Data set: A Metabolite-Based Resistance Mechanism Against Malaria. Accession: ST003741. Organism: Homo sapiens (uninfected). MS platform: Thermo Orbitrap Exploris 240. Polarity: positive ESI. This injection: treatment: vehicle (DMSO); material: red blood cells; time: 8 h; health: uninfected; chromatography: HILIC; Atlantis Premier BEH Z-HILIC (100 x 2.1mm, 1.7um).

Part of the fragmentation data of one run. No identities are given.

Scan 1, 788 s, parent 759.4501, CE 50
110.0711 100, 84.0807 84, 221.9211 57, 278.1731 51, 466.6867 51, 394.2783 47, 587.8577 47

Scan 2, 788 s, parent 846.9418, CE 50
753.7318 100, 671.2798 86

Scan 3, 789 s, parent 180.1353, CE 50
73.0753 100, 74.0787 63, 180.1351 43, 45.9973 36

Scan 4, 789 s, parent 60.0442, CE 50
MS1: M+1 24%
60.0443 100, 43.0178 37, 42.0337 2, 57.9681 1

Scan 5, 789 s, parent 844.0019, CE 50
110.0716 100, 129.1022 28, 254.7298 28, 818.0504 27, 612.8914 27, 694.2291 26

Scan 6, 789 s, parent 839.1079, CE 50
678.4764 100, 258.0426 93, 315.8619 93, 827.8219 91

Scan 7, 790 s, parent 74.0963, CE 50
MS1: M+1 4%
74.0963 100, 46.0650 10

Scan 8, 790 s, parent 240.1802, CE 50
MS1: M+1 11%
69.5214 100, 171.3651 92, 133.3407 89, 106.7261 83, 126.3346 83, 54.7833 82, 69.3765 77

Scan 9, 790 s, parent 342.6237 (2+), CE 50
456.5679 100, 353.5205 100, 183.1736 91, 156.3205 80

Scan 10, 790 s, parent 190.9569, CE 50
108.9043 100, 105.9633 50, 74.1690 44, 47.0376 40

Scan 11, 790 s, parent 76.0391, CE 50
49.5078 100, 49.0508 97, 53.6020 94, 62.8655 91, 58.3341 88, 50.2839 87, 51.8668 87, 48.0177 86, 42.4930 86, 46.8754 86, 58.0653 85, 43.2238 85, 40.6426 83, 45.6194 82, 46.9832 82, 40.5112 81, 71.2627 81, 43.4049 81, 59.4498 81, 44.0344 80, 47.7655 80, 70.9761 80

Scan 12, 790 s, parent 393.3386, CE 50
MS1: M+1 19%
322.2539 100, 111.6120 18, 147.6300 18, 137.3642 17, 81.0309 14, 120.5739 13

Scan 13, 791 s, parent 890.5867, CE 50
467.1887 100, 429.4353 95

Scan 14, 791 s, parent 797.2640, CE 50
478.1365 100, 767.4457 95, 630.0797 92

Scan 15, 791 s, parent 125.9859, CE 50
108.0441 100, 80.0493 56, 57.9456 37

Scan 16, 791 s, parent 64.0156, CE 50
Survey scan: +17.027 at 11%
52.3510 100, 41.5809 98, 49.8448 92

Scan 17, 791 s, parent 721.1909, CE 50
110.0714 100, 84.0805 92, 610.5642 76, 84.0441 73, 165.0550 67

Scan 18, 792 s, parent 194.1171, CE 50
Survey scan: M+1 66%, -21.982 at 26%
135.0439 100, 194.1178 53, 58.0652 25, 107.0495 21

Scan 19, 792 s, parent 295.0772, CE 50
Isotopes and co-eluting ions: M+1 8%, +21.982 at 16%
82.8835 100, 54.5867 99, 92.4407 95, 53.1591 92, 169.9146 92, 87.6171 90, 79.6087 87

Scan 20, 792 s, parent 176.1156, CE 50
71.0683 100, 70.0653 76, 60.0555 38

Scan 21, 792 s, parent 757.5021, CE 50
755.1602 100, 687.5136 59, 562.5255 45

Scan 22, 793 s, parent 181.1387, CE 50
74.0785 100, 61.0588 49, 181.1387 33, 121.0876 26, 164.1109 11, 145.1887 8

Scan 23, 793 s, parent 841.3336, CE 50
654.3577 100

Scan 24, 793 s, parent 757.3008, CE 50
616.4673 100, 702.2010 96, 667.8248 95, 596.1777 92, 570.2381 90, 653.2353 87, 655.7095 83, 473.2702 82, 667.9600 82, 415.2136 81, 636.0313 80, 516.7365 79, 643.5530 79, 622.3223 75

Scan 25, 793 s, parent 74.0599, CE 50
46.0650 100, 74.0600 7

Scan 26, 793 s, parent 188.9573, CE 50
106.9047 100, 147.9318 36, 83.3033 36, 79.0199 31, 105.1819 28, 139.3023 28, 52.2331 27, 43.8457 26

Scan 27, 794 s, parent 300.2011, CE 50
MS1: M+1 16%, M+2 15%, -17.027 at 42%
88.2232 100, 57.4062 98, 55.0112 98, 119.0643 85, 118.6317 82, 201.7528 78

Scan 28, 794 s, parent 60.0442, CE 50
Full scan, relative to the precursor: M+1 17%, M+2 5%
60.0443 100, 43.0178 36, 42.0338 2

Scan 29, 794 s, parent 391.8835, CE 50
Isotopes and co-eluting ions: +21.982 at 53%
349.5394 100, 156.2509 83, 337.8478 79, 117.5825 77, 104.8151 75, 73.3138 73

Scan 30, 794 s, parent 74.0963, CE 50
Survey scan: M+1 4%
74.0963 100, 46.0650 11

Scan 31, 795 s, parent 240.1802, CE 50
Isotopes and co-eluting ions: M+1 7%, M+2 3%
75.3360 100, 64.7727 96, 232.9993 95, 87.9582 94, 54.2207 87, 69.3563 83, 107.4313 81

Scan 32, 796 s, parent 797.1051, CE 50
4355.9814 100, 796.9545 97

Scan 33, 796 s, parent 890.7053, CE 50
632.3907 100, 735.6709 90, 750.4273 89

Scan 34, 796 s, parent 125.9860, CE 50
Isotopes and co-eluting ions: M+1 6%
108.0446 100, 84.9599 66, 61.1078 44, 42.2965 42

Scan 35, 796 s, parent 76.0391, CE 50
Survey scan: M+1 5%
76.0396 100, 76.1034 86

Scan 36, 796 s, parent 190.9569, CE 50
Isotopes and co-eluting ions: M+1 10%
108.9040 100, 146.7513 62, 162.6684 55, 76.7040 51, 77.1063 46

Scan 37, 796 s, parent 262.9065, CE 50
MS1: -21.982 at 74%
164.9306 100, 140.6187 30, 88.1606 30, 65.9816 28

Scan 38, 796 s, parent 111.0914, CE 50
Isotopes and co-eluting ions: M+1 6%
111.0916 100, 70.0651 15

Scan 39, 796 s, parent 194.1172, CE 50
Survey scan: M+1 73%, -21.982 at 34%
135.0440 100, 194.1174 66, 58.0651 29, 107.0494 25, 78.0297 6

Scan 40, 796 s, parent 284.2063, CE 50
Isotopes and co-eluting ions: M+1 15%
72.0219 100, 255.2152 99, 69.1027 96, 92.4728 92, 50.7368 82, 51.6205 81

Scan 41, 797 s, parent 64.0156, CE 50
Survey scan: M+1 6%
56.5935 100, 40.2370 86

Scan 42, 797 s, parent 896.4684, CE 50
877.5868 100, 437.3272 97, 414.4168 95

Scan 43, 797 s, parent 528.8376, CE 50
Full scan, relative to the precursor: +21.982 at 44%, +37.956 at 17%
452.2939 100, 72.3380 99, 384.0501 94, 241.3904 92, 60.5333 83, 69.6457 80, 366.1153 79

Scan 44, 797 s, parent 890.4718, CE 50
767.4417 100, 866.5234 75, 654.3589 70, 445.1936 53

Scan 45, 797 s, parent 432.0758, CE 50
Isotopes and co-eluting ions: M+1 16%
89.3091 100, 89.8543 98, 221.5317 98, 51.2072 96, 70.7605 96, 54.8110 91, 375.4730 89

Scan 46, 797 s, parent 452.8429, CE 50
90.8619 100, 229.3626 82, 98.6743 79, 62.0773 77, 60.6014 74, 169.3896 73

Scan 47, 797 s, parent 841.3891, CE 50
654.3586 100, 767.4372 90, 466.2779 81, 811.0479 68, 806.4532 67

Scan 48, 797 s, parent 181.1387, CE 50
74.0787 100, 61.0592 50, 177.8694 43, 111.1063 38

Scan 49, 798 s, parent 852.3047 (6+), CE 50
1676.6334 100, 1032.5441 88

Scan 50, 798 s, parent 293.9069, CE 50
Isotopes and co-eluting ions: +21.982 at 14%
270.8923 100, 228.4278 51, 155.6928 50, 95.1637 49, 93.6702 41, 217.5106 41, 66.0260 40, 94.1408 37, 122.5489 37

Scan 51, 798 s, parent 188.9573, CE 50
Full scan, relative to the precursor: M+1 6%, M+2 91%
106.9047 100, 43.8829 50, 100.0194 48

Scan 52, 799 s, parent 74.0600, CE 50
46.0650 100, 74.0603 7

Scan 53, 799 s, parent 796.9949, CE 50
707.7995 100, 413.9904 99, 690.5145 96

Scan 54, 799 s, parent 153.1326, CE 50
89.0975 100, 136.1067 19, 141.2688 12, 94.4004 9, 83.7223 9, 77.5464 9

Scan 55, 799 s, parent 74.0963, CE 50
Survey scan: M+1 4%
74.0964 100, 46.0651 10

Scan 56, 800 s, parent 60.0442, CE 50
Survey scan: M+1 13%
60.0444 100, 43.0178 37, 42.0338 2

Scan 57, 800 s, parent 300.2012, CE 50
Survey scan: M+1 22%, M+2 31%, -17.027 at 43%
228.4272 100, 70.2627 77, 53.6282 68, 73.4059 61, 57.2255 60, 175.4173 59, 96.3782 53

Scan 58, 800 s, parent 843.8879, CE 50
3997.7373 100, 960.8784 100, 2672.6313 90

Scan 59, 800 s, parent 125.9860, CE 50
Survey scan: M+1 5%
108.0448 100, 48.6746 27

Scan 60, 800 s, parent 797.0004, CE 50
1379.3724 100, 1012.6160 94, 922.5563 87, 1075.9274 84, 862.0101 84

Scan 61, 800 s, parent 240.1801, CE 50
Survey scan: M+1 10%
117.7984 100, 162.6598 96, 192.9945 93, 228.4363 89, 97.6584 82, 73.1378 77

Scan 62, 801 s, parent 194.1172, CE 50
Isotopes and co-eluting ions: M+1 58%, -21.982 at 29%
135.0438 100, 194.1178 54, 58.0651 35, 107.0494 26, 78.9425 6

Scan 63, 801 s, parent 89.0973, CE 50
89.0975 100, 59.0597 11, 45.3572 3
